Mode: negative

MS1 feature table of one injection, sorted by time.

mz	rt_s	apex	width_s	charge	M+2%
509.974	239	5.6e1	3	-	-
295.080	239	2.9e1	3	-	-
441.037	239	2.9e1	2	-	-
878.041	239	2.0e1	3	-	-
600.953	239	2.0e1	4	-	-
775.169	239	1.5e1	4	-	-
724.093	239	9.1e0	4	-	-
357.134	240	6.0e1	3	-	-
520.185	240	5.9e1	4	-	-
428.002	240	2.8e1	3	-	-
179.064	240	2.6e1	6	-	-
191.030	240	2.1e1	4	-	-
792.115	240	6.1e0	3	-	-
358.014	240	1.6e1	5	-	-
445.083	240	1.4e1	3	-	-
829.310	241	1.8e1	3	-	-
172.827	241	1.3e1	9	-	-
101.023	241	1.0e1	6	-	-
153.089	242	5.5e1	3	-	-
492.095	242	5.1e1	5	-	-
161.041	242	4.6e1	3	-	-
512.046	242	4.4e1	3	-	-
511.051	242	1.8e1	3	-	-
183.018	242	1.7e1	4	-	-
113.023	242	1.1e1	4	-	-
508.099	242	9.1e0	4	-	-
195.062	242	5.4e1	4	-	-
390.126	242	3.8e1	3	-	-
146.938	242	1.0e1	3	-	-
307.082	243	4.4e1	4	-	-
352.104	243	4.0e1	5	-	-
605.094	243	2.2e1	4	-	-
649.242	243	1.3e1	2	-	-
468.000	243	1.7e1	3	-	-
178.974	243	8.1e0	4	-	-
172.832	244	8.1e0	3	-	-
639.088	244	7.1e0	4	-	-
136.870	244	6.0e0	6	-	-
381.093	245	9.1e0	4	-	-
121.025	245	4.1e0	4	-	-
748.232	246	1.2e1	4	-	-
117.928	246	1.1e1	4	-	-
325.087	246	5.1e0	4	-	-
747.240	246	2.6e1	7	-	-
218.862	246	5.1e0	5	-	-
756.205	247	4.5e1	3	-	-
455.091	247	7.1e0	3	-	-
183.014	247	1.7e1	7	-	-
447.048	247	1.3e1	6	-	-
134.866	247	9.1e0	4	-	-
403.161	248	1.6e1	2	-	-
748.105	248	1.1e1	5	-	-
125.871	248	7.3e0	7	-	-
115.924	248	5.1e0	6	-	-
551.162	248	4.4e1	4	-	-
103.921	248	1.2e1	8	-	-
742.222	248	8.1e0	4	-	-
759.229	248	7.1e0	5	-	-
497.122	248	5.7e0	3	-	-
102.947	249	1.9e1	24	-	-
478.056	249	1.0e1	4	-	-
593.136	249	9.1e0	4	-	-
173.870	249	8.1e0	7	-	-
118.991	249	7.7e0	5	-	-
218.862	249	5.1e0	5	-	-
170.830	249	8.1e0	4	-	-
648.158	250	4.4e1	4	-	-
223.055	250	2.5e1	8	-	-
467.976	250	1.1e1	4	-	-
1341.327	250	5.2e1	4	-	-
648.650	250	3.3e1	4	-	-
223.063	250	1.8e1	4	-	-
205.041	250	1.2e1	3	-	-
160.845	250	5.1e0	4	-	-
786.200	251	6.2e0	4	-	-
519.170	251	4.8e0	4	-	-
551.168	251	4.6e1	5	-	-
515.208	251	9.5e0	3	-	-
150.031	252	2.0e1	3	-	-
725.194	252	6.1e0	6	-	-
137.007	252	5.9e1	106	-	-
133.010	252	3.8e1	4	-	-
149.021	252	3.0e1	3	-	-
770.202	252	2.6e1	4	-	-
624.190	252	1.4e1	3	-	-
620.030	252	4.7e0	3	-	-
100.932	252	4.1e0	4	-	-
164.045	253	2.9e1	3	-	-
703.039	253	8.0e0	4	-	-
769.209	253	5.7e1	4	-	-
206.970	253	9.1e0	7	-	-
783.312	254	1.4e1	4	-	-
431.180	254	9.5e0	3	-	-
178.977	254	5.1e0	4	-	-
943.329	255	8.1e0	4	-	-
662.198	255	4.8e1	3	-	-
518.162	255	3.5e1	3	-	-
745.980	255	1.5e1	3	-	-
709.090	256	1.4e1	4	-	-
262.070	256	4.7e1	4	-	-
691.109	256	3.4e1	3	-	-
160.037	256	3.2e1	3	-	-
684.025	256	1.3e1	5	-	-
973.287	256	1.0e1	4	-	-
391.082	257	2.6e1	3	-	-
325.023	257	1.9e1	2	-	-
763.028	257	1.1e1	3	-	-
715.237	257	6.1e0	4	-	-
101.023	257	3.6e1	4	-	-
113.022	257	2.9e1	4	-	-
611.132	257	1.5e1	3	-	-
161.043	258	4.9e1	3	-	-
172.833	258	1.7e1	5	-	-
115.917	258	8.1e0	4	-	-
871.314	258	2.0e1	4	-	-
481.052	258	1.3e1	5	-	-
376.045	259	1.4e1	4	-	-
193.046	259	8.4e0	6	-	-
518.150	260	3.0e1	4	-	-
183.014	261	1.9e1	5	-	-
777.243	261	3.1e1	4	-	-
513.198	261	3.0e1	4	-	-
741.202	261	1.0e1	3	-	-
358.018	261	7.1e0	3	-	-
821.204	261	5.1e0	5	-	-
739.194	262	5.9e1	3	-	-
852.130	262	1.2e1	4	-	-
168.835	262	9.9e0	3	-	-
725.192	262	1.1e1	5	-	-
825.243	263	1.3e1	4	-	-
530.107	263	5.8e1	3	-	-
386.186	263	2.5e1	4	-	-
102.947	263	1.9e1	20	-	-
173.867	263	6.1e0	3	-	-
112.984	263	6.1e0	2	-	-
431.192	264	3.7e1	4	-	-
611.188	264	2.9e1	3	-	-
473.152	264	1.6e1	4	-	-
146.940	264	9.8e0	4	-	-
161.044	264	8.7e0	4	-	-
529.097	264	8.1e0	5	-	-
528.087	265	9.1e0	4	-	-
113.024	265	7.1e0	3	-	-
117.930	265	5.8e0	2	-	-
170.831	265	1.4e1	2	-	-
168.839	265	1.4e1	4	-	-
125.877	265	1.0e1	4	-	-
223.057	266	3.1e1	2	-	-
419.131	266	5.7e1	3	-	-
620.116	267	2.3e1	4	-	-
778.249	267	1.1e1	3	-	-
134.985	267	1.1e1	3	-	-
100.931	267	7.4e0	7	-	-
829.296	268	4.8e1	5	-	-
633.252	268	5.1e1	4	-	-
618.263	268	2.9e1	4	-	-
170.834	268	1.4e1	4	-	-
852.213	268	1.2e1	3	-	-
118.992	268	6.0e0	4	-	-
828.300	269	3.9e1	4	-	-
183.011	269	1.9e1	10	-	-
162.890	269	1.1e1	3	-	-
173.874	269	1.0e1	3	-	-
882.204	269	8.1e0	2	-	-
174.830	269	6.3e0	4	-	-
115.917	270	9.9e0	6	-	-
577.970	271	2.9e1	3	-	-
196.892	271	6.1e0	6	-	-
259.007	271	3.8e1	4	-	-
152.895	271	3.0e1	5	-	-
172.830	271	2.2e1	5	-	-
565.942	271	1.1e1	3	-	-
533.964	271	1.0e1	4	-	-
134.983	271	7.1e0	3	-	-
121.027	272	1.0e1	4	-	-
475.030	272	7.1e0	3	-	-
647.001	274	1.7e1	4	-	-
824.290	274	5.1e1	5	-	-
501.149	274	3.8e1	4	-	-
116.926	275	4.5e1	23	-	-
593.139	275	1.5e1	7	-	-
162.981	275	1.2e1	4	-	-
754.223	276	2.1e1	4	-	-
419.117	276	1.4e1	6	-	-
630.064	277	4.7e1	4	-	-
613.122	277	3.8e1	4	-	-
685.062	277	3.2e1	3	-	-
668.031	277	2.3e1	4	-	-
681.065	277	2.2e1	3	-	-
792.994	277	1.7e1	3	-	-
183.016	277	1.7e1	5	-	-
973.317	277	1.4e1	4	-	-
670.056	277	1.2e1	5	-	-
604.594	277	1.2e1	3	-	-
645.144	278	4.6e1	4	-	-
1209.200	278	1.7e1	3	-	-
959.368	278	4.4e1	3	-	-
703.020	278	2.2e1	6	-	-
907.309	278	2.1e1	4	-	-
688.072	278	1.4e1	3	-	-
